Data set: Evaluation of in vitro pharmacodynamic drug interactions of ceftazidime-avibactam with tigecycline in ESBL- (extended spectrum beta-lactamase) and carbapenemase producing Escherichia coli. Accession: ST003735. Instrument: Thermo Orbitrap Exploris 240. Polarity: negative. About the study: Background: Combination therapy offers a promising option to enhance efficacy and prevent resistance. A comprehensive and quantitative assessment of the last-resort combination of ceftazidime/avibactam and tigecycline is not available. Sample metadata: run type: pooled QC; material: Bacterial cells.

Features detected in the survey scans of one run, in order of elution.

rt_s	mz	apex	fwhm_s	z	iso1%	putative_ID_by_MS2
2	73.0296	3.0e6	3	-	-
4	106.0411	4.0e6	4	-	-	C5H4N3-
4	73.0295	3.1e6	3	-	-
7	61.9884	3.2e6	8	-	-
7	60.0172	2.5e6	3	-	-
8	61.9884	3.0e6	6	-	-
10	60.0172	2.5e6	5	1	3
13	73.0295	3.6e6	3	-	-
13	61.9884	3.2e6	5	-	-
14	60.0173	2.5e6	4	-	-
18	106.0412	4.3e6	6	-	-	C5H4N3-
20	60.0173	2.6e6	5	-	-
20	73.0295	4.2e6	11	-	-
21	61.9884	3.0e6	4	-	-
23	60.0173	2.5e6	4	-	-
24	106.0411	6.7e6	4	1	5	C5H4N3-
25	106.0411	5.7e6	3	1	6	C5H4N3-
25	83.0251	2.5e6	2	1	3	C3H3N2O-
25	73.0295	4.3e6	4	-	-
25	60.0172	2.5e6	3	-	-
28	61.9884	3.1e6	3	-	-
29	73.0295	4.4e6	5	-	-
32	60.0173	2.4e6	2	-	-
33	106.0411	4.3e6	3	-	-	C5H4N3-
34	61.9884	3.1e6	9	-	-
36	106.0411	4.3e6	3	-	-	C5H4N3-
37	61.9884	3.0e6	4	-	-
40	106.0411	6.3e6	4	1	4	C5H4N3-
41	73.0295	5.2e6	15	-	-
41	637.5347	3.6e6	4	1	53
41	60.0172	3.2e6	10	-	-
41	165.0409	2.8e6	2	-	-
41	473.2826	8.3e6	6	1	29	C28H42O4P-
41	61.9884	3.1e6	9	-	-
42	485.2825	5.8e6	6	1	32
42	409.4053	3.1e6	6	1	27
42	407.3898	2.4e6	6	1	32
42	60.0173	2.4e6	2	-	-
43	367.3584	4.3e6	6	1	29
43	242.1762	3.4e6	6	1	15	C13H24NO3-
43	365.3428	2.9e6	6	1	27
43	374.2452	3.3e7	6	1	22
43	434.2662	2.0e7	6	1	24
43	233.1547	3.7e6	6	1	16
44	339.3269	3.1e7	6	1	22
44	390.2402	1.4e7	7	1	22	C21H32N3O4-
44	325.3112	1.3e7	6	1	23
44	311.2955	1.3e7	6	1	20
44	323.2956	5.8e6	6	1	19
44	205.1598	4.5e6	6	1	16
44	421.2268	3.4e6	5	-	-
44	313.0785	3.0e6	7	1	5
44	248.1656	2.5e6	5	-	-
44	339.2000	5.2e7	6	1	18
44	211.1340	1.5e7	6	1	11	C12H19O3-
44	293.1795	7.6e6	5	1	16
44	297.2798	7.0e6	6	1	21
45	239.0597	1.1e7	6	1	7	C8H15O6S-
45	223.0284	5.3e6	6	1	7
45	319.2312	4.1e6	6	1	18	C17H35O3S-
45	193.0870	2.5e6	5	-	-
46	283.2641	2.2e8	6	1	19
46	325.1842	8.2e7	6	1	18	C18H29O3S-
46	265.1478	2.6e7	4	1	13	C12H26O4S [M-H]-
46	309.1741	4.7e6	5	1	18
46	295.2640	2.4e6	6	1	23
46	255.2329	3.2e8	5	1	17
46	281.2485	8.9e7	6	1	20
46	311.1686	6.8e7	6	1	16	C17H27O3S-
46	269.2485	2.1e7	6	1	16
46	241.2173	1.5e7	6	1	16
46	305.2155	1.0e7	6	1	15
46	267.2329	8.4e6	6	1	18
46	239.2017	7.7e6	5	1	17
46	279.2328	5.4e6	6	1	20
46	277.2172	2.6e6	6	1	21
47	253.2172	8.6e7	5	1	16
47	165.0557	3.2e7	5	1	9
48	297.1528	2.4e7	5	1	15
48	291.1998	2.1e7	5	1	18	C15H31O3S-
48	227.2016	2.8e7	4	1	13
48	277.1842	2.6e7	4	1	14	C14H29O3S-
48	773.5324	1.2e7	6	1	47	PG 36:2, C42H79O10P [M-H]-
48	761.5328	2.6e6	6	1	51
49	719.4857	3.6e7	6	1	40	PG 32:1, C38H73O10P [M-H]-
49	747.5172	2.9e7	6	1	44	PG 34:1, C40H77O10P [M-H]-
49	745.5014	1.7e7	5	1	43	PG 34:2, C40H75O10P [M-H]-
49	213.1860	1.2e7	4	1	12	C13H25O2-
49	225.1860	5.1e6	4	1	15
49	693.4704	4.6e6	5	1	38
49	297.2433	4.1e6	6	1	20
49	165.0409	3.3e6	5	-	-
49	199.1703	2.8e7	4	1	11
49	733.5014	7.2e6	6	1	45	PG 33:1, C39H75O10P [M-H]-
49	239.1289	5.7e6	4	1	17
49	717.4701	4.2e6	4	1	41	PG 32:2, C38H71O10P [M-H]-
49	171.1391	3.4e6	3	-	-
49	691.4544	3.0e6	5	1	56	PG 30:1, C36H69O10P [M-H]-
50	197.1547	5.3e6	4	1	12	C12H21O2-
50	269.2121	3.0e6	4	1	18	C16H29O3-
